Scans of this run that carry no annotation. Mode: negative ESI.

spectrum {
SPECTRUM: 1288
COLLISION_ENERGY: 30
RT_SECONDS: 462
59.013|100
173.011|43
112.980|33
156.980|33
202.984|27
216.998|22
141.015|22
174.993|20
132.978|16
221.005|16
506.909|16
529.969|16
535.848|16
83.055|11
}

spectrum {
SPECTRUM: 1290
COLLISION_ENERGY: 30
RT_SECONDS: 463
59.014|100
156.985|55
173.006|55
159.002|36
160.982|36
216.992|36
111.081|27
112.989|27
194.999|27
529.936|27
60.016|18
60.089|18
84.064|18
86.058|18
}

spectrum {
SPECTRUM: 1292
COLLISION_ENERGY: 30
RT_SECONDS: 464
59.015|100
174.991|24
112.985|20
188.975|20
119.036|16
85.024|12
102.959|12
141.009|12
142.978|12
173.013|12
202.987|12
217.004|12
506.922|12
82.027|8
}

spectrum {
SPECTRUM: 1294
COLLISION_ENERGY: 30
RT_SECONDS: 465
59.017|100
141.021|69
78.962|50
112.987|50
156.998|43
102.960|41
127.003|36
173.010|36
217.005|36
506.915|36
202.991|35
111.080|29
174.991|29
170.833|21
}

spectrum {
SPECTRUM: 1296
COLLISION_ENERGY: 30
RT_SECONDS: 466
59.018|100
217.008|44
112.984|32
156.981|29
173.008|29
529.963|29
188.977|24
86.064|18
102.955|18
103.034|18
111.079|18
129.095|18
141.012|18
202.984|18
}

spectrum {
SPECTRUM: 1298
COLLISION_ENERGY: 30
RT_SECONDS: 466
59.013|100
217.011|44
156.987|33
92.930|17
112.981|17
535.877|17
69.498|11
71.055|11
78.956|11
96.011|11
118.998|11
126.039|11
129.093|11
141.015|11
}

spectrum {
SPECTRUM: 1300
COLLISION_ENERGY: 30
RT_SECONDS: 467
59.014|100
217.000|62
112.985|33
156.990|33
174.998|31
102.953|19
126.991|19
129.094|18
92.936|14
77.206|10
111.087|10
118.967|10
141.015|10
143.013|10
}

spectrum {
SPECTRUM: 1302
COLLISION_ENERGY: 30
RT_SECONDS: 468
59.014|100
156.981|38
129.092|30
141.018|26
216.999|26
112.985|22
86.060|17
111.078|17
173.012|17
159.002|13
202.995|13
506.941|13
60.015|9
83.724|9
}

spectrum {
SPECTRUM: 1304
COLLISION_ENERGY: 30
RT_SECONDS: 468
59.015|100
111.082|35
217.007|30
156.990|27
112.990|27
174.993|19
202.989|19
102.961|15
129.101|15
545.955|15
78.958|12
86.059|12
158.112|12
170.847|12
}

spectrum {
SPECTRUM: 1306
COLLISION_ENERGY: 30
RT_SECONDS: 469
59.014|100
217.004|40
173.009|27
86.056|19
112.989|19
129.094|15
141.022|15
156.983|15
202.995|15
529.938|15
126.996|12
506.960|12
65.794|8
81.600|8
}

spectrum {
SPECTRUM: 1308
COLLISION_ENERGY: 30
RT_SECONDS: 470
59.015|100
156.991|60
112.987|27
119.038|27
216.995|27
129.091|22
174.991|22
202.989|22
102.957|16
116.969|16
127.013|16
141.022|16
142.015|16
324.914|16
}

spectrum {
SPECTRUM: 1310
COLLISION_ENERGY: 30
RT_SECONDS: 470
59.016|100
156.977|55
216.997|44
126.995|39
111.082|33
174.985|28
112.984|22
202.981|22
173.010|17
84.049|11
86.067|11
87.013|11
96.027|11
104.940|11
}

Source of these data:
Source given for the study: Drosophila melanogaster
Acquired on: Waters Xevo QTofMS
This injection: strain: w1118; organism: Drosophila melanogaster; sex: male
Dataset: Metabolomic analysis of lipt2 mutants in drosophila melanogaster
